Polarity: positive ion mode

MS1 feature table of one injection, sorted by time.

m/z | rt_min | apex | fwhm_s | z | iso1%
545.468 | 17.34 | 3.3e1 | 5 | - | -
527.433 | 17.34 | 2.5e1 | 3 | - | -
485.368 | 17.34 | 1.5e1 | 7 | - | -
619.596 | 17.34 | 6.1e1 | 3 | - | -
657.589 | 17.34 | 5.0e1 | 7 | - | -
584.503 | 17.34 | 3.3e1 | 7 | - | -
705.711 | 17.34 | 2.3e1 | 4 | - | -
675.645 | 17.35 | 5.8e1 | 6 | - | -
692.507 | 17.35 | 2.1e1 | 3 | - | -
780.711 | 17.35 | 1.9e1 | 5 | - | -
788.705 | 17.35 | 1.7e1 | 4 | - | -
598.639 | 17.36 | 3.5e1 | 5 | - | -
112.088 | 17.36 | 1.3e1 | 4 | - | -
534.499 | 17.37 | 5.1e1 | 4 | - | -
655.610 | 17.37 | 4.9e1 | 8 | - | -
535.483 | 17.37 | 4.8e1 | 5 | - | -
691.526 | 17.37 | 4.2e1 | 5 | - | -
313.239 | 17.37 | 3.0e1 | 12 | - | -
528.547 | 17.37 | 2.7e1 | 6 | - | -
583.485 | 17.37 | 2.5e1 | 6 | - | -
452.414 | 17.37 | 2.5e1 | 5 | - | -
500.522 | 17.37 | 1.8e1 | 4 | - | -
510.501 | 17.38 | 5.0e1 | 6 | - | -
520.482 | 17.38 | 4.2e1 | 8 | - | -
494.465 | 17.38 | 3.3e1 | 4 | - | -
341.271 | 17.38 | 2.2e1 | 7 | - | -
484.376 | 17.38 | 1.7e1 | 5 | - | -
661.636 | 17.39 | 5.8e1 | 8 | - | -
706.707 | 17.39 | 5.4e1 | 4 | - | -
600.538 | 17.39 | 5.2e1 | 12 | - | -
687.646 | 17.39 | 5.2e1 | 13 | - | -
587.521 | 17.39 | 5.0e1 | 6 | - | -
512.521 | 17.39 | 4.8e1 | 15 | - | -
569.578 | 17.39 | 4.6e1 | 4 | - | -
709.698 | 17.39 | 3.6e1 | 5 | - | -
494.472 | 17.39 | 3.3e1 | 6 | - | -
492.452 | 17.39 | 2.1e1 | 3 | - | -
478.427 | 17.39 | 1.7e1 | 4 | - | -
574.529 | 17.39 | 5.9e1 | 3 | - | -
663.660 | 17.39 | 5.9e1 | 4 | - | -
551.533 | 17.39 | 5.2e1 | 5 | - | -
586.537 | 17.39 | 5.0e1 | 5 | - | -
711.663 | 17.39 | 3.8e1 | 6 | - | -
625.534 | 17.39 | 2.9e1 | 7 | - | -
408.363 | 17.39 | 2.1e1 | 6 | - | -
158.967 | 17.39 | 2.0e1 | 7 | - | -
465.416 | 17.39 | 1.9e1 | 3 | - | -
625.648 | 17.40 | 3.5e1 | 5 | - | -
491.427 | 17.40 | 1.8e1 | 5 | - | -
549.513 | 17.41 | 4.8e1 | 6 | - | -
710.679 | 17.41 | 4.7e1 | 4 | - | -
146.982 | 17.41 | 4.3e1 | 17 | - | -
765.553 | 17.41 | 3.7e1 | 10 | - | -
497.483 | 17.41 | 2.5e1 | 5 | - | -
410.355 | 17.41 | 1.7e1 | 6 | - | -
689.660 | 17.42 | 5.8e1 | 8 | - | -
724.686 | 17.42 | 4.5e1 | 6 | - | -
509.492 | 17.42 | 3.2e1 | 7 | - | -
498.496 | 17.42 | 3.1e1 | 10 | - | -
406.332 | 17.42 | 2.9e1 | 4 | - | -
698.646 | 17.43 | 5.0e1 | 16 | - | -
587.536 | 17.43 | 4.8e1 | 4 | - | -
730.703 | 17.43 | 4.5e1 | 6 | - | -
685.440 | 17.43 | 4.3e1 | 7 | - | -
261.138 | 17.43 | 1.9e1 | 4 | - | -
522.503 | 17.44 | 6.0e1 | 21 | - | -
560.518 | 17.44 | 6.0e1 | 3 | - | -
102.091 | 17.44 | 2.7e1 | 5 | - | -
800.735 | 17.44 | 1.6e1 | 5 | - | -
707.476 | 17.44 | 1.4e1 | 6 | - | -
671.624 | 17.45 | 4.9e1 | 5 | - | -
712.651 | 17.45 | 4.3e1 | 5 | - | -
495.463 | 17.45 | 2.1e1 | 5 | - | -
355.284 | 17.45 | 2.0e1 | 3 | - | -
525.518 | 17.45 | 3.8e1 | 4 | - | -
443.338 | 17.45 | 3.4e1 | 13 | - | -
583.500 | 17.45 | 2.7e1 | 3 | - | -
468.430 | 17.45 | 2.6e1 | 3 | - | -
543.469 | 17.45 | 2.6e1 | 4 | - | -
742.687 | 17.46 | 4.1e1 | 3 | - | -
663.459 | 17.46 | 3.9e1 | 4 | - | -
612.654 | 17.46 | 2.2e1 | 5 | - | -
480.456 | 17.46 | 2.0e1 | 7 | - | -
407.334 | 17.46 | 1.3e1 | 5 | - | -
513.526 | 17.46 | 1.3e1 | 6 | - | -
699.643 | 17.47 | 4.8e1 | 12 | - | -
518.468 | 17.47 | 2.9e1 | 10 | - | -
380.337 | 17.47 | 2.1e1 | 3 | - | -
476.408 | 17.47 | 1.8e1 | 4 | - | -
541.444 | 17.47 | 1.7e1 | 2 | - | -
615.561 | 17.48 | 5.2e1 | 10 | - | -
669.613 | 17.48 | 4.6e1 | 5 | - | -
744.690 | 17.48 | 3.9e1 | 5 | - | -
729.676 | 17.48 | 2.8e1 | 5 | - | -
273.172 | 17.48 | 2.0e1 | 3 | - | -
124.089 | 17.48 | 1.2e1 | 3 | - | -
656.600 | 17.49 | 5.9e1 | 8 | - | -
659.621 | 17.49 | 5.6e1 | 6 | - | -
567.566 | 17.49 | 5.6e1 | 4 | - | -
720.685 | 17.49 | 5.2e1 | 5 | - | -
549.503 | 17.49 | 5.1e1 | 7 | - | -
561.513 | 17.49 | 4.9e1 | 27 | - | -
692.714 | 17.49 | 4.7e1 | 3 | - | -
510.501 | 17.49 | 4.7e1 | 3 | - | -
523.499 | 17.49 | 4.3e1 | 5 | - | -
571.481 | 17.49 | 3.8e1 | 7 | - | -
542.555 | 17.49 | 3.3e1 | 9 | - | -
466.425 | 17.49 | 2.5e1 | 7 | - | -
341.277 | 17.49 | 1.5e1 | 3 | - | -
581.567 | 17.50 | 5.9e1 | 4 | - | -
614.553 | 17.50 | 5.6e1 | 4 | - | -
583.596 | 17.50 | 4.9e1 | 5 | - | -
655.587 | 17.50 | 3.9e1 | 5 | - | -
574.538 | 17.50 | 5.7e1 | 10 | - | -
601.529 | 17.50 | 5.6e1 | 11 | - | -
526.538 | 17.50 | 5.6e1 | 16 | - | -
613.543 | 17.50 | 4.7e1 | 5 | - | -
661.479 | 17.50 | 4.4e1 | 5 | - | -
764.539 | 17.50 | 4.2e1 | 4 | - | -
531.448 | 17.50 | 3.8e1 | 4 | - | -
217.106 | 17.50 | 3.2e1 | 14 | - | -
763.530 | 17.50 | 2.8e1 | 6 | - | -
559.493 | 17.51 | 5.4e1 | 8 | - | -
521.485 | 17.51 | 4.1e1 | 7 | - | -
587.529 | 17.51 | 4.0e1 | 5 | - | -
509.474 | 17.51 | 3.4e1 | 5 | - | -
528.535 | 17.51 | 2.6e1 | 3 | - | -
487.369 | 17.51 | 2.5e1 | 4 | - | -
410.340 | 17.51 | 1.4e1 | 5 | - | -
336.307 | 17.51 | 1.2e1 | 4 | - | -
565.548 | 17.52 | 5.9e1 | 5 | - | -
643.587 | 17.52 | 5.5e1 | 6 | - | -
673.639 | 17.52 | 5.2e1 | 12 | - | -
586.526 | 17.52 | 4.5e1 | 3 | - | -
689.672 | 17.52 | 3.6e1 | 5 | - | -
719.707 | 17.52 | 3.4e1 | 6 | - | -
768.688 | 17.52 | 2.8e1 | 5 | - | -
772.741 | 17.52 | 2.8e1 | 4 | - | -
528.433 | 17.52 | 2.4e1 | 8 | - | -
515.415 | 17.52 | 2.1e1 | 4 | - | -
465.419 | 17.52 | 1.4e1 | 6 | - | -
763.693 | 17.52 | 1.1e1 | 3 | - | -
682.637 | 17.53 | 5.8e1 | 9 | - | -
641.582 | 17.53 | 4.9e1 | 5 | - | -
553.553 | 17.53 | 4.8e1 | 6 | - | -
657.616 | 17.53 | 4.6e1 | 5 | - | -
716.692 | 17.54 | 5.4e1 | 6 | - | -
547.495 | 17.54 | 4.8e1 | 17 | - | -
655.611 | 17.54 | 4.4e1 | 4 | - | -
497.486 | 17.54 | 2.1e1 | 5 | - | -
670.619 | 17.55 | 5.7e1 | 4 | - | -
643.600 | 17.55 | 5.5e1 | 4 | - | -
599.542 | 17.55 | 4.7e1 | 4 | - | -
551.524 | 17.55 | 4.6e1 | 3 | - | -
517.442 | 17.55 | 3.4e1 | 4 | - | -
713.661 | 17.55 | 2.9e1 | 6 | - | -
482.468 | 17.55 | 2.8e1 | 3 | - | -
597.519 | 17.55 | 2.6e1 | 7 | - | -
486.504 | 17.55 | 1.8e1 | 3 | - | -
112.085 | 17.55 | 1.2e1 | 5 | - | -
529.432 | 17.56 | 3.1e1 | 6 | - | -
273.167 | 17.56 | 2.2e1 | 4 | - | -
710.668 | 17.56 | 5.4e1 | 7 | - | -
627.553 | 17.56 | 4.4e1 | 5 | - | -
736.703 | 17.56 | 4.1e1 | 4 | - | -
583.594 | 17.56 | 3.3e1 | 3 | - | -
514.535 | 17.56 | 2.5e1 | 4 | - | -
478.437 | 17.56 | 1.8e1 | 6 | - | -
707.479 | 17.56 | 1.7e1 | 5 | - | -
623.628 | 17.57 | 5.9e1 | 3 | - | -
406.328 | 17.57 | 3.1e1 | 7 | - | -
553.540 | 17.58 | 5.1e1 | 4 | - | -
704.699 | 17.58 | 5.1e1 | 5 | - | -
533.355 | 17.58 | 2.1e1 | 5 | - | -
686.661 | 17.59 | 4.9e1 | 5 | - | -
669.604 | 17.59 | 4.2e1 | 5 | - | -
712.665 | 17.59 | 3.9e1 | 3 | - | -
494.471 | 17.59 | 3.0e1 | 5 | - | -
498.500 | 17.59 | 2.9e1 | 8 | - | -
136.021 | 17.59 | 1.9e1 | 4 | - | -
613.524 | 17.60 | 3.5e1 | 4 | - | -
144.139 | 17.60 | 3.3e1 | 2 | - | -
719.553 | 17.60 | 3.1e1 | 3 | - | -
116.109 | 17.60 | 2.5e1 | 4 | - | -
731.705 | 17.60 | 2.3e1 | 6 | - | -
528.546 | 17.60 | 2.1e1 | 3 | - | -
326.878 | 17.60 | 1.5e1 | 4 | - | -
665.659 | 17.61 | 5.9e1 | 12 | - | -
549.516 | 17.61 | 5.3e1 | 7 | - | -
533.483 | 17.61 | 3.9e1 | 7 | - | -
145.985 | 17.61 | 3.1e1 | 5 | - | -
569.462 | 17.61 | 3.0e1 | 4 | - | -
694.686 | 17.61 | 5.8e1 | 10 | - | -
141.140 | 17.61 | 5.2e1 | 4 | - | -
684.619 | 17.61 | 4.9e1 | 5 | - | -
724.677 | 17.61 | 4.6e1 | 3 | - | -
572.511 | 17.61 | 4.2e1 | 4 | - | -
487.376 | 17.61 | 3.7e1 | 4 | - | -
531.449 | 17.61 | 3.1e1 | 7 | - | -
764.735 | 17.61 | 3.0e1 | 6 | - | -
304.970 | 17.61 | 1.9e1 | 4 | - | -
490.438 | 17.61 | 1.5e1 | 6 | - | -
783.748 | 17.61 | 1.3e1 | 5 | - | -
714.681 | 17.62 | 4.5e1 | 4 | - | -
685.626 | 17.62 | 4.2e1 | 3 | - | -
523.491 | 17.62 | 3.7e1 | 8 | - | -
469.928 | 17.62 | 3.1e1 | 5 | - | -
659.620 | 17.63 | 5.4e1 | 7 | - | -
430.917 | 17.63 | 5.0e1 | 5 | - | -
362.929 | 17.64 | 3.6e1 | 6 | - | -
539.538 | 17.64 | 3.6e1 | 6 | - | -
429.320 | 17.64 | 3.0e1 | 5 | - | -
687.639 | 17.65 | 3.9e1 | 2 | - | -
697.629 | 17.65 | 3.6e1 | 4 | - | -
508.475 | 17.65 | 3.1e1 | 5 | - | -
529.432 | 17.65 | 2.6e1 | 6 | - | -
702.673 | 17.66 | 6.1e1 | 4 | - | -
696.662 | 17.66 | 5.8e1 | 6 | - | -
129.989 | 17.66 | 3.8e1 | 8 | - | -
754.696 | 17.66 | 3.2e1 | 8 | - | -
581.578 | 17.66 | 5.7e1 | 6 | - | -
611.627 | 17.66 | 4.8e1 | 7 | - | -
720.738 | 17.66 | 4.6e1 | 4 | - | -
547.484 | 17.66 | 4.5e1 | 4 | - | -
478.444 | 17.66 | 2.5e1 | 4 | - | -
685.431 | 17.66 | 2.4e1 | 2 | - | -
468.437 | 17.66 | 2.3e1 | 4 | - | -
495.464 | 17.66 | 1.9e1 | 3 | - | -
533.364 | 17.66 | 1.8e1 | 5 | - | -
475.396 | 17.66 | 1.4e1 | 4 | - | -
520.478 | 17.67 | 4.7e1 | 9 | - | -
673.637 | 17.67 | 4.5e1 | 7 | - | -
745.706 | 17.67 | 3.9e1 | 4 | - | -
545.472 | 17.67 | 3.6e1 | 9 | - | -
673.622 | 17.68 | 5.3e1 | 6 | - | -
699.645 | 17.68 | 4.7e1 | 3 | - | -
669.611 | 17.68 | 4.7e1 | 3 | - | -
714.657 | 17.68 | 4.1e1 | 5 | - | -
406.329 | 17.68 | 3.4e1 | 5 | - | -
780.735 | 17.68 | 2.1e1 | 5 | - | -
757.654 | 17.68 | 1.8e1 | 5 | - | -
539.527 | 17.69 | 4.9e1 | 9 | - | -
469.932 | 17.69 | 2.5e1 | 4 | - | -
684.629 | 17.70 | 5.8e1 | 5 | - | -
561.501 | 17.70 | 4.9e1 | 7 | - | -
534.504 | 17.70 | 4.9e1 | 3 | - | -
667.695 | 17.70 | 3.1e1 | 3 | - | -
518.454 | 17.70 | 3.1e1 | 6 | - | -
493.447 | 17.70 | 2.7e1 | 7 | - | -
304.981 | 17.70 | 2.2e1 | 7 | - | -
273.171 | 17.70 | 2.0e1 | 6 | - | -
197.976 | 17.70 | 1.5e1 | 3 | - | -
700.665 | 17.71 | 6.0e1 | 5 | - | -
628.581 | 17.71 | 5.9e1 | 6 | - | -
642.591 | 17.71 | 5.1e1 | 11 | - | -
572.501 | 17.71 | 5.0e1 | 10 | - | -
627.566 | 17.71 | 4.7e1 | 5 | - | -
685.640 | 17.71 | 4.5e1 | 8 | - | -
559.496 | 17.71 | 4.2e1 | 7 | - | -
547.496 | 17.71 | 3.8e1 | 7 | - | -
507.467 | 17.71 | 3.0e1 | 4 | - | -
772.700 | 17.71 | 2.7e1 | 4 | - | -
762.722 | 17.71 | 2.5e1 | 5 | - | -
492.455 | 17.71 | 2.2e1 | 5 | - | -
424.376 | 17.71 | 1.9e1 | 4 | - | -
527.545 | 17.71 | 1.9e1 | 4 | - | -
600.549 | 17.72 | 5.6e1 | 8 | - | -
535.487 | 17.72 | 5.2e1 | 5 | - | -
587.530 | 17.72 | 5.2e1 | 7 | - | -
598.621 | 17.72 | 4.2e1 | 6 | - | -
703.693 | 17.72 | 3.6e1 | 5 | - | -
145.984 | 17.72 | 3.1e1 | 4 | - | -
710.486 | 17.72 | 2.6e1 | 4 | - | -
523.497 | 17.72 | 3.7e1 | 8 | - | -
750.714 | 17.72 | 3.3e1 | 4 | - | -
681.593 | 17.72 | 3.3e1 | 6 | - | -
509.481 | 17.72 | 2.9e1 | 7 | - | -
556.464 | 17.72 | 2.9e1 | 9 | - | -
399.309 | 17.72 | 2.5e1 | 8 | - | -
366.322 | 17.72 | 2.3e1 | 4 | - | -
135.004 | 17.72 | 1.3e1 | 3 | - | -
524.518 | 17.73 | 5.9e1 | 13 | - | -
537.516 | 17.73 | 5.3e1 | 12 | - | -
546.491 | 17.73 | 4.4e1 | 7 | - | -
357.263 | 17.73 | 4.4e1 | 5 | - | -
525.515 | 17.73 | 3.8e1 | 11 | - | -
570.585 | 17.73 | 3.5e1 | 4 | - | -
497.476 | 17.73 | 3.4e1 | 3 | - | -
217.107 | 17.73 | 2.6e1 | 5 | - | -
600.535 | 17.74 | 5.4e1 | 5 | - | -
586.531 | 17.74 | 5.1e1 | 8 | - | -
720.724 | 17.74 | 4.6e1 | 4 | - | -
705.537 | 17.74 | 3.6e1 | 4 | - | -
505.452 | 17.74 | 3.2e1 | 3 | - | -
511.502 | 17.74 | 3.1e1 | 7 | - | -
529.445 | 17.74 | 2.8e1 | 3 | - | -
491.441 | 17.74 | 2.4e1 | 3 | - | -
526.416 | 17.74 | 2.1e1 | 5 | - | -
479.436 | 17.74 | 1.8e1 | 5 | - | -
675.639 | 17.75 | 5.8e1 | 5 | - | -
549.509 | 17.75 | 5.4e1 | 5 | - | -
625.641 | 17.75 | 4.7e1 | 5 | - | -
756.698 | 17.75 | 3.7e1 | 5 | - | -
506.461 | 17.75 | 3.6e1 | 5 | - | -
663.464 | 17.75 | 3.1e1 | 5 | - | -
597.507 | 17.75 | 2.9e1 | 3 | - | -
708.508 | 17.75 | 2.7e1 | 4 | - | -
599.528 | 17.76 | 5.1e1 | 5 | - | -
601.547 | 17.76 | 5.0e1 | 4 | - | -
705.698 | 17.76 | 4.6e1 | 4 | - | -
555.562 | 17.76 | 4.1e1 | 3 | - | -
541.556 | 17.76 | 3.1e1 | 4 | - | -
443.326 | 17.76 | 2.8e1 | 3 | - | -
728.710 | 17.76 | 2.6e1 | 4 | - | -
484.394 | 17.76 | 2.0e1 | 3 | - | -
573.509 | 17.77 | 5.4e1 | 5 | - | -
584.595 | 17.77 | 5.2e1 | 6 | - | -
559.489 | 17.77 | 4.5e1 | 3 | - | -
445.320 | 17.77 | 3.3e1 | 12 | - | -
583.596 | 17.77 | 2.8e1 | 4 | - | -
406.336 | 17.77 | 2.5e1 | 4 | - | -
574.532 | 17.77 | 5.8e1 | 5 | - | -
546.502 | 17.77 | 5.0e1 | 13 | - | -
482.455 | 17.77 | 4.2e1 | 6 | - | -
520.486 | 17.77 | 4.0e1 | 7 | - | -
609.461 | 17.77 | 3.1e1 | 3 | - | -
380.329 | 17.77 | 1.8e1 | 4 | - | -
684.642 | 17.78 | 5.6e1 | 3 | - | -
519.461 | 17.79 | 3.7e1 | 6 | - | -
480.443 | 17.79 | 2.3e1 | 4 | - | -
513.522 | 17.79 | 1.3e1 | 3 | - | -
272.887 | 17.82 | 6.1e1 | 3 | - | -
100.115 | 17.82 | 3.1e1 | 4 | - | -
462.823 | 17.83 | 5.0e1 | 3 | - | -
103.507 | 17.83 | 4.2e1 | 2 | - | -
358.813 | 17.83 | 5.9e1 | 7 | - | -
520.721 | 17.83 | 4.1e1 | 5 | - | -
370.839 | 17.84 | 5.2e1 | 4 | - | -
259.890 | 17.86 | 5.6e1 | 26 | - | -
159.965 | 17.86 | 4.5e1 | 6 | - | -
126.964 | 17.87 | 3.4e1 | 8 | - | -
429.728 | 17.88 | 2.5e1 | 4 | - | -
127.968 | 17.88 | 1.7e1 | 3 | - | -
139.471 | 17.88 | 1.6e1 | 4 | - | -
151.987 | 17.88 | 1.2e1 | 4 | - | -
396.742 | 17.88 | 5.3e1 | 3 | - | -
397.753 | 17.88 | 2.6e1 | 5 | - | -
412.737 | 17.88 | 1.8e1 | 5 | - | -
403.801 | 17.88 | 1.1e1 | 2 | - | -
523.689 | 17.88 | 1.1e1 | 3 | - | -
293.862 | 17.89 | 5.3e1 | 5 | - | -
133.929 | 17.89 | 5.3e1 | 3 | - | -
312.806 | 17.89 | 2.3e1 | 4 | - | -
410.761 | 17.89 | 1.3e1 | 4 | - | -
687.602 | 17.89 | 1.1e1 | 4 | - | -
156.969 | 17.91 | 6.0e1 | 5 | - | -
199.986 | 17.91 | 5.0e1 | 8 | - | -
129.955 | 17.91 | 3.0e1 | 7 | - | -
420.796 | 17.92 | 3.9e1 | 4 | - | -
153.983 | 17.92 | 3.3e1 | 4 | - | -
153.005 | 17.92 | 2.1e1 | 5 | - | -
137.988 | 17.93 | 3.7e1 | 9 | - | -
109.021 | 17.94 | 1.7e1 | 7 | - | -
466.814 | 17.94 | 9.1e0 | 4 | - | -
279.849 | 17.94 | 8.1e0 | 5 | - | -
149.954 | 17.94 | 5.2e1 | 8 | - | -
270.893 | 17.94 | 3.7e1 | 4 | - | -
151.952 | 17.94 | 1.4e1 | 5 | - | -
178.992 | 17.94 | 1.2e1 | 3 | - | -
201.009 | 17.95 | 4.8e1 | 8 | - | -
126.960 | 17.95 | 3.5e1 | 4 | - | -
271.897 | 17.95 | 2.9e1 | 4 | - | -
108.964 | 17.95 | 1.5e1 | 8 | - | -
158.010 | 17.95 | 1.4e1 | 4 | - | -
361.804 | 17.96 | 1.6e1 | 5 | - | -
127.461 | 17.96 | 1.4e1 | 4 | - | -
187.965 | 17.96 | 1.3e1 | 3 | - | -
262.856 | 17.97 | 4.0e1 | 5 | - | -
184.981 | 17.97 | 3.1e1 | 6 | - | -
146.976 | 17.97 | 2.6e1 | 4 | - | -
208.420 | 17.97 | 1.0e1 | 4 | - | -
122.964 | 17.97 | 9.1e0 | 6 | - | -
275.889 | 17.98 | 5.9e1 | 11 | - | -
110.520 | 17.98 | 3.8e1 | 13 | - | -
494.815 | 17.98 | 2.9e1 | 9 | - | -
117.937 | 17.99 | 2.5e1 | 3 | - | -
276.900 | 17.99 | 2.1e1 | 3 | - | -
109.023 | 17.99 | 1.6e1 | 9 | - | -
148.968 | 17.99 | 1.4e1 | 6 | - | -
512.826 | 17.99 | 3.9e1 | 11 | - | -
597.652 | 17.99 | 1.6e1 | 5 | - | -
124.957 | 17.99 | 1.4e1 | 3 | - | -
299.905 | 18.00 | 3.6e1 | 6 | - | -
100.011 | 18.00 | 9.1e0 | 9 | - | -
217.861 | 18.01 | 2.1e1 | 6 | - | -
273.890 | 18.01 | 1.0e1 | 3 | - | -
244.377 | 18.01 | 8.1e0 | 3 | - | -
149.959 | 18.02 | 3.0e1 | 3 | - | -
136.466 | 18.02 | 1.7e1 | 4 | - | -
148.471 | 18.02 | 1.6e1 | 8 | - | -
